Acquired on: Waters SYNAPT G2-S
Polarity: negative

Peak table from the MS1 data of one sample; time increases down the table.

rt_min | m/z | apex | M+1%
5.76 | 311.114 | 5.8e2 | -
5.76 | 227.129 | 5.8e2 | -
5.76 | 201.003 | 5.4e2 | -
5.76 | 469.118 | 5.1e2 | -
5.76 | 384.178 | 5.1e2 | -
5.76 | 379.177 | 4.6e2 | -
5.76 | 485.078 | 3.3e2 | -
5.78 | 762.812 | 3.0e3 | -
5.78 | 443.193 | 1.0e3 | -
5.78 | 376.144 | 7.6e2 | -
5.78 | 509.041 | 5.6e2 | 42
5.78 | 371.134 | 5.0e2 | -
5.78 | 621.111 | 3.7e2 | -
5.78 | 277.003 | 3.1e2 | -
5.79 | 359.172 | 2.6e3 | -
5.79 | 358.134 | 2.3e3 | 27
5.79 | 429.214 | 2.1e3 | 14
5.79 | 373.151 | 1.8e3 | -
5.79 | 243.124 | 6.5e2 | -
5.79 | 193.036 | 4.3e2 | -
5.79 | 121.029 | 4.0e2 | -
5.79 | 231.033 | 3.9e2 | -
5.79 | 329.124 | 3.6e2 | -
5.81 | 363.167 | 1.8e3 | -
5.81 | 271.155 | 1.2e3 | -
5.81 | 905.453 | 7.2e2 | 76
5.81 | 225.149 | 5.0e2 | -
5.81 | 541.030 | 4.6e2 | -
5.81 | 336.007 | 4.2e2 | -
5.81 | 364.997 | 3.1e2 | -
5.81 | 514.076 | 2.6e2 | -
5.83 | 391.198 | 2.5e3 | 23
5.83 | 459.234 | 1.4e3 | -
5.83 | 345.156 | 1.0e3 | -
5.83 | 558.137 | 7.2e2 | 36
5.83 | 361.188 | 5.1e2 | -
5.83 | 423.165 | 4.6e2 | -
5.83 | 172.097 | 3.7e2 | -
5.83 | 379.032 | 3.2e2 | -
5.83 | 178.051 | 2.7e2 | -
5.84 | 432.226 | 2.2e3 | -
5.84 | 429.178 | 1.3e3 | -
5.84 | 405.073 | 9.0e2 | -
5.84 | 245.014 | 2.9e2 | -
5.84 | 425.113 | 2.7e2 | -
5.86 | 269.176 | 2.7e3 | -
5.86 | 239.069 | 2.2e3 | -
5.86 | 431.230 | 1.9e3 | -
5.86 | 119.050 | 1.9e3 | -
5.86 | 463.165 | 1.7e3 | -
5.86 | 301.038 | 1.5e3 | -
5.86 | 287.150 | 1.1e3 | -
5.86 | 359.013 | 8.4e2 | -
5.86 | 434.996 | 5.3e2 | -
5.86 | 266.142 | 3.4e2 | -
5.86 | 212.002 | 3.3e2 | -
5.86 | 225.056 | 2.9e2 | -
5.89 | 321.063 | 3.9e3 | -
5.89 | 441.182 | 3.9e3 | -
5.89 | 157.123 | 3.3e3 | -
5.89 | 899.439 | 2.1e3 | 47
5.89 | 183.102 | 1.8e3 | -
5.89 | 354.990 | 1.5e3 | 22
5.89 | 343.045 | 1.4e3 | -
5.89 | 245.140 | 1.4e3 | -
5.89 | 285.066 | 1.0e3 | -
5.89 | 284.036 | 9.0e2 | -
5.89 | 417.212 | 8.2e2 | -
5.89 | 351.994 | 8.1e2 | -
5.89 | 362.165 | 7.8e2 | -
5.89 | 823.318 | 6.0e2 | -
5.89 | 495.225 | 5.0e2 | -
5.89 | 418.213 | 4.8e2 | -
5.89 | 283.155 | 4.2e2 | -
5.89 | 162.022 | 2.9e2 | -
5.91 | 801.337 | 2.2e3 | 35
5.91 | 525.157 | 1.1e3 | -
5.91 | 361.202 | 8.8e2 | -
5.91 | 200.138 | 8.3e2 | -
5.91 | 413.182 | 7.5e2 | -
5.91 | 333.157 | 7.3e2 | -
5.91 | 725.353 | 4.8e2 | -
5.91 | 397.148 | 3.3e2 | -
5.92 | 407.175 | 4.2e3 | -
5.92 | 445.209 | 4.1e3 | -
5.92 | 557.135 | 2.2e3 | -
5.92 | 389.182 | 1.4e3 | -
5.92 | 445.246 | 1.4e3 | -
5.92 | 268.156 | 1.4e3 | -
5.92 | 363.203 | 1.2e3 | -
5.92 | 332.154 | 1.1e3 | -
5.92 | 407.008 | 9.9e2 | -
5.92 | 325.093 | 6.0e2 | -
5.92 | 137.061 | 6.0e2 | -
5.92 | 219.014 | 3.8e2 | -
5.92 | 399.165 | 3.2e2 | -
5.92 | 292.122 | 2.8e2 | -
5.92 | 353.035 | 2.8e2 | -
5.94 | 563.273 | 3.2e3 | 36
5.94 | 242.140 | 2.8e3 | -
